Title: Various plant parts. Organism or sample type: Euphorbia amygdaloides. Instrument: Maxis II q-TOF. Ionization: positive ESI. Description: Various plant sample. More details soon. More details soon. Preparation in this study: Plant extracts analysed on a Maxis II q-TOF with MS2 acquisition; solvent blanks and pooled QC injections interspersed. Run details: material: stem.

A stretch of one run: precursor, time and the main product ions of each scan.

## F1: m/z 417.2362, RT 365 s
#1 297.1864,100
#2 279.1752,66
#3 269.1904,54
#4 159.1173,36
#5 357.2062,34
#6 389.2328,32
#7 161.0967,30
#8 157.1029,29
#9 239.1441,28
#10 237.1643,27
#11 133.1027,25
#12 147.1184,24
#13 255.1749,24
#14 211.1510,23
#15 251.1804,23
#16 298.1883,23
#17 149.0964,22
#18 145.1014,22
#19 209.1332,20
#20 189.1285,19
#21 171.1175,18
#22 147.0810,17
#23 187.1133,17
#24 167.1073,16
#25 195.1182,16
#26 315.1961,16
#27 280.1786,15
#28 175.1131,15

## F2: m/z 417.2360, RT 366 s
#1 297.1861,100
#2 279.1765,65
#3 269.1914,53
#4 357.2071,43
#5 389.2335,35
#6 159.1183,33
#7 239.1427,31
#8 237.1655,30
#9 161.0970,29
#10 145.1019,29
#11 147.1178,27
#12 255.1757,25
#13 211.1497,25
#14 157.1012,24
#15 133.1025,23
#16 251.1803,23
#17 171.1182,22
#18 149.0965,21
#19 298.1903,21
#20 209.1311,21
#21 189.1289,20
#22 280.1785,18
#23 175.1127,18
#24 197.1341,17
#25 221.1336,16
#26 147.0807,16
#27 167.1075,15
#28 173.1339,15

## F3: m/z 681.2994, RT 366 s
#1 439.2081,100
#2 621.2670,50
#3 440.2117,28
#4 499.2300,21
#5 622.2682,17
#6 559.2490,9
#7 500.2383,9
#8 417.2253,6
#9 441.2145,4

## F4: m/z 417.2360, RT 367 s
#1 297.1856,100
#2 279.1770,79
#3 269.1912,49
#4 159.1185,40
#5 133.1017,40
#6 157.1013,38
#7 239.1443,37
#8 147.1185,31
#9 357.2048,31
#10 211.1492,31
#11 251.1808,30
#12 149.0974,29
#13 171.1181,29
#14 161.0981,29
#15 389.2331,29
#16 145.1018,28
#17 237.1653,28
#18 255.1756,26
#19 221.1329,25
#20 298.1879,22
#21 189.1287,21
#22 209.1310,20
#23 187.1116,20
#24 175.1128,19
#25 147.0822,17
#26 167.1080,17
#27 280.1790,17
#28 121.1006,16

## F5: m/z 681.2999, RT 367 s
#1 439.2089,100
#2 621.2663,46
#3 440.2123,29
#4 499.2299,19
#5 622.2712,19
#6 500.2325,7
#7 559.2455,6
#8 379.1908,5
#9 623.2710,5
#10 417.2272,4

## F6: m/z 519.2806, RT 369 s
#1 353.1736,100
#2 354.1777,23
#3 335.1585,6
#4 353.2439,5

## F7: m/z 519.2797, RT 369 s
#1 353.1733,100
#2 354.1767,19
#3 335.1618,8

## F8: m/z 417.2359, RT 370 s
#1 297.1854,100
#2 279.1754,53
#3 269.1899,47
#4 159.1176,36
#5 357.2056,34
#6 157.1033,28
#7 161.0962,28
#8 298.1887,26
#9 133.1019,25
#10 239.1469,25
#11 171.1213,25
#12 389.2318,25
#13 255.1761,25
#14 237.1649,23
#15 145.1028,22
#16 149.0970,21
#17 251.1802,21
#18 147.1169,21
#19 211.1497,19
#20 187.1109,18
#21 209.1313,18
#22 167.1096,18
#23 189.1304,17
#24 225.1259,16
#25 221.1325,16
#26 195.1155,15
#27 147.0848,15
#28 315.1958,14

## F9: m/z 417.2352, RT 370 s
#1 297.1859,100
#2 279.1752,76
#3 269.1916,46
#4 161.0979,41
#5 147.1188,39
#6 255.1749,37
#7 239.1439,36
#8 159.1183,36
#9 357.2078,36
#10 145.1016,32
#11 389.2326,31
#12 237.1639,30
#13 157.1012,27
#14 313.1862,26
#15 195.1168,24
#16 133.1028,23
#17 211.1500,21
#18 149.0958,21
#19 298.1899,20
#20 135.0808,20
#21 189.1288,20
#22 251.1806,20
#23 175.1142,19
#24 107.0855,18
#25 213.1298,18
#26 171.1190,17
#27 187.1151,17
#28 209.1336,16

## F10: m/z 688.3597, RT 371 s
#1 434.1963,100
#2 124.0400,44
#3 177.1291,40
#4 311.1651,38
#5 452.2064,37
#6 435.1993,29
#7 494.2158,22
#8 293.1544,21
#9 107.0497,16
#10 416.1833,13
#11 476.2062,12
#12 106.0285,11
#13 329.1757,11
#14 453.2124,10
#15 495.2192,8
#16 312.1677,7
#17 171.1179,7
#18 178.1323,6
#19 265.1593,5
#20 294.1589,5
#21 83.0855,5
#22 436.2001,4
#23 283.1725,4
#24 295.1319,4

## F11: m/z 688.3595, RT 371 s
#1 434.1968,100
#2 124.0400,45
#3 311.1658,42
#4 177.1293,41
#5 452.2069,40
#6 435.1987,30
#7 494.2179,23
#8 293.1544,22
#9 107.0492,18
#10 416.1855,17
#11 476.2064,14
#12 453.2113,11
#13 106.0290,11
#14 329.1754,10
#15 312.1682,8
#16 265.1598,6
#17 495.2186,6
#18 283.1720,5
#19 294.1592,5
#20 171.1176,4

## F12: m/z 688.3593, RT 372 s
#1 434.1968,100
#2 124.0400,43
#3 311.1660,43
#4 452.2074,38
#5 177.1288,38
#6 435.1998,29
#7 293.1553,24
#8 494.2165,21
#9 107.0489,14
#10 476.2053,12
#11 416.1850,12
#12 329.1757,12
#13 106.0288,12
#14 453.2109,11
#15 312.1693,8
#16 265.1596,6
#17 495.2206,6
#18 171.1185,5
#19 283.1709,5
#20 436.2041,5
#21 417.1902,4
#22 178.1339,4
